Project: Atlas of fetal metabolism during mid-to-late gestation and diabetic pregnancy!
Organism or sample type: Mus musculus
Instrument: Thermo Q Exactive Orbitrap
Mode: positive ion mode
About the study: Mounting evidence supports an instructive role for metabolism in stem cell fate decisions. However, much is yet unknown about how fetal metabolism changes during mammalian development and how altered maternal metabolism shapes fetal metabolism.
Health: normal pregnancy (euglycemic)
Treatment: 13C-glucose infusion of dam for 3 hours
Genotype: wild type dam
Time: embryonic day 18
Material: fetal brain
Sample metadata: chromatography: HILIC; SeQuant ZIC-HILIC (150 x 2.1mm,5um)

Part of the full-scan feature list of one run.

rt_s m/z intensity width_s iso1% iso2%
763 212.0774 3.3e4 43 - -
763 212.0112 3.1e4 81 - -
763 382.1987 2.6e4 40 - -
763 401.0483 2.4e4 30 - -
763 407.0529 2.4e4 24 - -
763 246.2207 1.9e4 20 - -
763 382.0128 1.5e4 33 - -
763 114.0548 1.1e4 618 - -
767 366.0388 1.1e5 24 - -
767 236.0721 3.0e4 491 - -
767 185.0679 1.7e4 17 - -
767 363.0447 1.5e4 24 - -
767 300.1934 1.5e4 27 - -
767 244.1893 1.3e4 541 - -
767 413.1622 9.4e3 13 - -
770 191.0758 1.3e5 20 - -
770 209.0740 4.6e4 24 - -
770 388.0208 2.1e4 17 - -
770 266.0773 1.8e4 20 - -
770 267.0580 1.6e4 17 - -
770 267.0704 1.5e4 27 - -
770 428.0344 1.4e4 72 - -
770 165.1129 1.2e4 93 - -
770 277.1979 1.0e4 121 - -
770 241.0846 1.0e4 230 - -
770 225.0510 9.3e3 13 - -
770 217.0811 8.0e3 340 - -
773 175.1795 1.1e5 17 - -
773 175.0860 3.7e4 37 - -
773 231.0684 2.7e4 23 - -
773 621.3162 1.8e4 44 - -
773 518.1687 1.8e4 13 - -
773 249.0660 1.7e4 27 - -
773 289.0520 1.7e4 24 - -
773 117.0657 1.1e4 292 - -
773 570.9960 1.0e4 61 - -
773 160.1074 9.3e3 90 - -
773 201.1228 7.9e3 230 - -
773 240.1697 7.7e3 323 - -
773 181.1214 6.9e3 320 - -
